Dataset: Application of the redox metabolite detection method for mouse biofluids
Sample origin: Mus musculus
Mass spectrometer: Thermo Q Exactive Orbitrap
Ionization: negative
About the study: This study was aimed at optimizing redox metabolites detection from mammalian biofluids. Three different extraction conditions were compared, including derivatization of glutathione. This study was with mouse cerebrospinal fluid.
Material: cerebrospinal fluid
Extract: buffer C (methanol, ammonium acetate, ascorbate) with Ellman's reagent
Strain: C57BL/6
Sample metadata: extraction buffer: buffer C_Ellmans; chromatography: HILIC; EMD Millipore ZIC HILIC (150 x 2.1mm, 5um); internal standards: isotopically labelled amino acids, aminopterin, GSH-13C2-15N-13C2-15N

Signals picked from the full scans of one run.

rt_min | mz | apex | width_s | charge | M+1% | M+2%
10.50 | 386.066 | 6.6e4 | 4 | - | - | -
10.50 | 277.944 | 6.3e4 | 3 | - | - | -
10.50 | 181.992 | 6.2e4 | 7 | - | - | -
10.50 | 305.052 | 6.1e4 | 7 | - | - | -
10.50 | 409.009 | 5.1e4 | 4 | - | - | -
10.50 | 166.015 | 4.9e4 | 20 | - | - | -
10.50 | 123.902 | 4.9e4 | 22 | - | - | -
10.50 | 278.002 | 4.7e4 | 7 | - | - | -
10.50 | 297.153 | 4.6e4 | 9 | - | - | -
10.50 | 389.034 | 4.5e4 | 5 | - | - | -
10.50 | 185.969 | 4.4e4 | 9 | - | - | -
10.50 | 253.002 | 4.4e4 | 4 | - | - | -
10.50 | 174.017 | 4.4e4 | 26 | - | - | -
10.50 | 327.034 | 4.3e4 | 5 | - | - | -
10.50 | 124.994 | 4.1e4 | 9 | - | - | -
10.50 | 369.012 | 4.1e4 | 4 | - | - | -
10.50 | 137.024 | 4.0e4 | 26 | - | - | -
10.50 | 390.048 | 4.0e4 | 6 | - | - | -
10.50 | 137.967 | 3.7e4 | 39 | - | - | -
10.50 | 103.040 | 3.7e4 | 24 | - | - | -
10.50 | 187.061 | 3.6e4 | 15 | - | - | -
10.50 | 343.967 | 3.6e4 | 6 | - | - | -
10.50 | 407.044 | 3.6e4 | 7 | - | - | -
10.50 | 159.103 | 3.6e4 | 15 | - | - | -
10.50 | 220.147 | 3.5e4 | 17 | - | - | -
10.50 | 278.983 | 3.5e4 | 3 | - | - | -
10.54 | 166.054 | 6.8e4 | 92 | - | - | -
10.56 | 380.048 | 9.5e4 | 14 | 1 | 13 | -
10.57 | 112.988 | 6.9e4 | 35 | - | - | -
10.57 | 180.958 | 4.7e4 | 11 | - | - | -
10.61 | 228.932 | 5.4e4 | 14 | - | - | -
10.61 | 113.061 | 3.3e4 | 11 | - | - | -
10.61 | 114.020 | 3.2e4 | 28 | - | - | -
10.63 | 426.938 | 3.2e5 | 4 | - | - | -
10.63 | 570.998 | 2.5e5 | 4 | 1 | 23 | -
10.63 | 359.043 | 1.3e5 | 7 | - | - | -
10.63 | 375.038 | 1.2e5 | 6 | - | - | -
10.63 | 259.984 | 1.2e5 | 4 | - | - | -
10.63 | 351.058 | 1.1e5 | 6 | - | - | -
10.63 | 394.993 | 7.7e4 | 4 | - | - | -
10.63 | 362.994 | 4.8e4 | 4 | - | - | -
10.63 | 391.033 | 4.2e4 | 7 | - | - | -
10.65 | 257.982 | 3.9e5 | 5 | - | - | -
10.65 | 182.010 | 3.2e5 | 22 | 1 | 8 | -
10.65 | 229.987 | 4.9e4 | 7 | - | - | -
10.65 | 206.950 | 4.2e4 | 18 | - | - | -
10.65 | 140.012 | 3.7e4 | 11 | - | - | -
10.68 | 197.977 | 9.3e4 | 24 | - | - | -
10.68 | 174.013 | 8.6e4 | 42 | - | - | -
10.68 | 155.108 | 4.4e4 | 28 | - | - | -
10.68 | 140.966 | 4.0e4 | 28 | - | - | -
10.68 | 347.026 | 3.5e4 | 18 | - | - | -
10.76 | 260.993 | 3.5e5 | 4 | 1 | 15 | -
10.76 | 570.999 | 3.4e5 | 6 | 1 | 23 | -
10.76 | 261.948 | 3.1e5 | 14 | 1 | 6 | 10
10.76 | 138.986 | 3.1e5 | 9 | - | - | -
10.76 | 276.987 | 2.6e5 | 4 | - | - | -
10.76 | 229.987 | 1.9e5 | 4 | - | - | -
10.76 | 350.976 | 1.8e5 | 4 | - | - | -
10.76 | 321.985 | 1.7e5 | 4 | - | - | -
10.76 | 364.991 | 1.6e5 | 4 | 1 | 27 | -
10.76 | 275.013 | 1.3e5 | 4 | - | - | -
10.76 | 416.947 | 1.3e5 | 4 | - | - | -
10.76 | 375.038 | 1.3e5 | 4 | - | - | -
10.76 | 362.994 | 1.3e5 | 6 | - | - | -
10.76 | 793.942 | 1.2e5 | 7 | - | - | -
10.76 | 278.999 | 8.8e4 | 4 | - | - | -
10.76 | 277.996 | 7.9e4 | 4 | - | - | -
10.76 | 359.043 | 7.6e4 | 6 | - | - | -
10.76 | 349.042 | 7.5e4 | 14 | - | - | -
10.76 | 390.037 | 6.9e4 | 16 | - | - | -
10.76 | 175.017 | 6.8e4 | 15 | - | - | -
10.76 | 398.957 | 6.7e4 | 4 | - | - | -
10.76 | 303.975 | 6.4e4 | 3 | - | - | -
10.76 | 410.960 | 6.1e4 | 6 | - | - | -
10.76 | 366.040 | 6.1e4 | 18 | - | - | -
10.76 | 198.004 | 5.2e4 | 26 | - | - | -
10.76 | 549.969 | 4.4e4 | 22 | - | - | -
10.76 | 109.041 | 4.1e4 | 22 | - | - | -
10.76 | 539.025 | 4.0e4 | 3 | - | - | -
10.76 | 217.036 | 3.9e4 | 11 | - | - | -
10.76 | 569.986 | 3.5e4 | 24 | - | - | -
10.76 | 93.019 | 3.4e4 | 11 | - | - | -
10.79 | 96.970 | 4.2e5 | 46 | - | - | -
10.79 | 74.994 | 6.0e4 | 96 | - | - | -
10.79 | 213.186 | 4.9e4 | 44 | - | - | -
10.79 | 289.982 | 4.3e4 | 21 | - | - | -
10.79 | 72.993 | 4.1e4 | 57 | - | - | -
10.83 | 161.046 | 7.4e4 | 24 | - | - | -
10.83 | 135.035 | 4.3e4 | 13 | - | - | -
10.83 | 289.477 | 3.8e4 | 6 | - | - | -
10.83 | 335.976 | 3.7e4 | 21 | - | - | -
10.85 | 284.954 | 5.7e4 | 23 | - | - | -
10.86 | 332.063 | 5.6e5 | 20 | - | - | -
10.86 | 105.019 | 4.2e5 | 20 | - | - | -
10.86 | 89.024 | 3.8e5 | 24 | - | - | -
10.86 | 365.037 | 3.5e5 | 25 | - | - | -
10.86 | 437.019 | 2.3e5 | 14 | 1 | 16 | -
10.86 | 407.028 | 1.8e5 | 10 | 1 | 20 | -
10.86 | 422.026 | 1.5e5 | 8 | - | - | -
10.86 | 261.966 | 1.4e5 | 18 | - | - | -
10.86 | 137.034 | 1.1e5 | 13 | - | - | -
10.86 | 116.983 | 5.3e4 | 17 | - | - | -
10.86 | 425.039 | 4.4e4 | 9 | - | - | -
10.86 | 177.004 | 4.2e4 | 11 | - | - | -
10.86 | 239.004 | 4.1e4 | 14 | - | - | -
10.86 | 125.024 | 4.0e4 | 13 | - | - | -
10.86 | 393.013 | 3.1e4 | 7 | - | - | -
10.86 | 452.984 | 3.1e4 | 12 | - | - | -
10.88 | 423.023 | 4.6e5 | 8 | 1 | 19 | -
10.88 | 391.033 | 2.3e5 | 16 | - | - | -
10.88 | 459.001 | 1.5e5 | 13 | - | - | -
10.88 | 348.956 | 6.8e4 | 27 | - | - | -
10.88 | 406.031 | 4.5e4 | 12 | - | - | -
10.88 | 389.018 | 4.4e4 | 9 | - | - | -
10.88 | 268.977 | 4.0e4 | 26 | - | - | -
10.90 | 310.989 | 7.6e4 | 17 | - | - | -
10.90 | 326.974 | 7.3e4 | 16 | - | - | -
10.90 | 135.035 | 6.0e4 | 13 | - | - | -
10.90 | 201.038 | 4.3e4 | 11 | - | - | -
10.90 | 123.009 | 3.1e4 | 26 | - | - | -
10.92 | 480.983 | 1.0e5 | 14 | 1 | 19 | -
10.94 | 368.009 | 6.0e5 | 17 | 1 | 16 | -
10.94 | 228.997 | 4.3e5 | 23 | - | - | -
10.94 | 136.033 | 3.8e5 | 13 | - | - | -
10.94 | 546.987 | 2.6e5 | 25 | - | - | -
10.94 | 157.012 | 2.4e5 | 26 | - | - | -
10.94 | 288.976 | 1.5e5 | 22 | - | - | -
10.94 | 96.977 | 9.1e4 | 31 | - | - | -
10.94 | 78.959 | 7.2e4 | 46 | - | - | -
10.94 | 333.066 | 6.8e4 | 17 | - | - | -
10.94 | 398.956 | 6.0e4 | 7 | - | - | -
10.94 | 228.984 | 5.5e4 | 16 | - | - | -
10.94 | 134.047 | 4.8e4 | 20 | - | - | -
10.94 | 173.082 | 3.7e4 | 28 | - | - | -
10.94 | 250.979 | 3.6e4 | 19 | - | - | -
10.94 | 201.002 | 3.6e4 | 13 | - | - | -
10.94 | 576.031 | 3.5e4 | 9 | - | - | -
10.94 | 262.972 | 3.3e4 | 19 | - | - | -
10.96 | 602.988 | 9.8e4 | 10 | - | - | -
10.96 | 379.966 | 6.3e4 | 25 | - | - | -
10.96 | 398.967 | 4.6e4 | 10 | - | - | -
10.96 | 412.007 | 4.3e4 | 24 | - | - | -
10.96 | 474.965 | 4.1e4 | 14 | - | - | -
10.96 | 586.993 | 3.7e4 | 24 | - | - | -
10.97 | 229.987 | 2.0e5 | 5 | - | - | -
10.97 | 276.987 | 1.8e5 | 8 | - | - | -
10.97 | 321.985 | 1.5e5 | 10 | - | - | -
10.97 | 275.013 | 1.5e5 | 5 | - | - | -
10.97 | 362.993 | 1.4e5 | 5 | - | - | -
10.97 | 206.989 | 9.9e4 | 37 | - | - | -
10.97 | 365.993 | 6.3e4 | 5 | - | - | -
10.97 | 169.124 | 3.6e4 | 70 | - | - | -
10.97 | 96.009 | 3.4e4 | 13 | - | - | -
10.97 | 356.943 | 3.3e4 | 8 | - | - | -
10.97 | 93.019 | 3.3e4 | 11 | - | - | -
10.97 | 96.985 | 3.3e4 | 28 | - | - | -
10.97 | 305.212 | 3.2e4 | 9 | - | - | -
10.97 | 292.965 | 3.2e4 | 3 | - | - | -
11.01 | 117.019 | 2.4e5 | 276 | - | - | -
11.01 | 372.003 | 2.2e5 | 17 | 1 | 14 | -
11.01 | 547.990 | 6.4e4 | 18 | - | - | -
11.01 | 290.971 | 4.8e4 | 32 | - | - | -
11.01 | 200.174 | 4.4e4 | 190 | - | - | -
11.05 | 229.987 | 6.0e5 | 4 | - | - | -
11.05 | 260.993 | 5.8e5 | 4 | 1 | 15 | 12
11.05 | 321.985 | 5.1e5 | 4 | 1 | 7 | -
11.05 | 110.991 | 4.1e5 | 13 | - | - | -
11.05 | 276.987 | 3.9e5 | 4 | - | - | -
11.05 | 115.076 | 3.5e5 | 57 | - | - | -
11.05 | 350.976 | 3.2e5 | 4 | 1 | 15 | -
11.05 | 106.996 | 2.7e5 | 70 | - | - | -
11.05 | 277.996 | 2.6e5 | 5 | - | - | -
11.05 | 275.979 | 1.8e5 | 8 | - | - | -
11.05 | 364.991 | 1.6e5 | 8 | - | - | -
11.05 | 568.983 | 1.3e5 | 23 | - | - | -
11.05 | 98.743 | 1.2e5 | 13 | - | - | -
11.05 | 108.004 | 1.2e5 | 57 | - | - | -
11.05 | 303.975 | 1.1e5 | 5 | - | - | -
11.05 | 151.981 | 1.0e5 | 13 | - | - | -
11.05 | 398.957 | 1.0e5 | 4 | - | - | -
11.05 | 261.980 | 9.7e4 | 5 | - | - | -
11.05 | 767.981 | 9.4e4 | 15 | - | - | -
11.05 | 365.975 | 9.0e4 | 4 | - | - | -
11.05 | 395.175 | 7.7e4 | 11 | - | - | -
11.05 | 273.976 | 7.7e4 | 7 | - | - | -
11.05 | 184.961 | 5.9e4 | 13 | - | - | -
11.05 | 154.996 | 5.6e4 | 20 | - | - | -
11.05 | 228.013 | 5.6e4 | 9 | - | - | -
11.05 | 126.020 | 5.2e4 | 15 | - | - | -
11.05 | 174.947 | 4.2e4 | 39 | - | - | -
11.05 | 492.942 | 3.7e4 | 13 | - | - | -
11.05 | 135.986 | 3.6e4 | 15 | - | - | -
11.05 | 193.008 | 3.6e4 | 9 | - | - | -
11.05 | 103.040 | 3.6e4 | 20 | - | - | -
11.05 | 301.011 | 3.5e4 | 4 | - | - | -
11.05 | 294.180 | 3.2e4 | 4 | - | - | -
11.05 | 149.097 | 3.1e4 | 22 | - | - | -
11.08 | 351.058 | 6.1e4 | 5 | - | - | -
11.08 | 459.906 | 5.5e4 | 44 | - | - | -
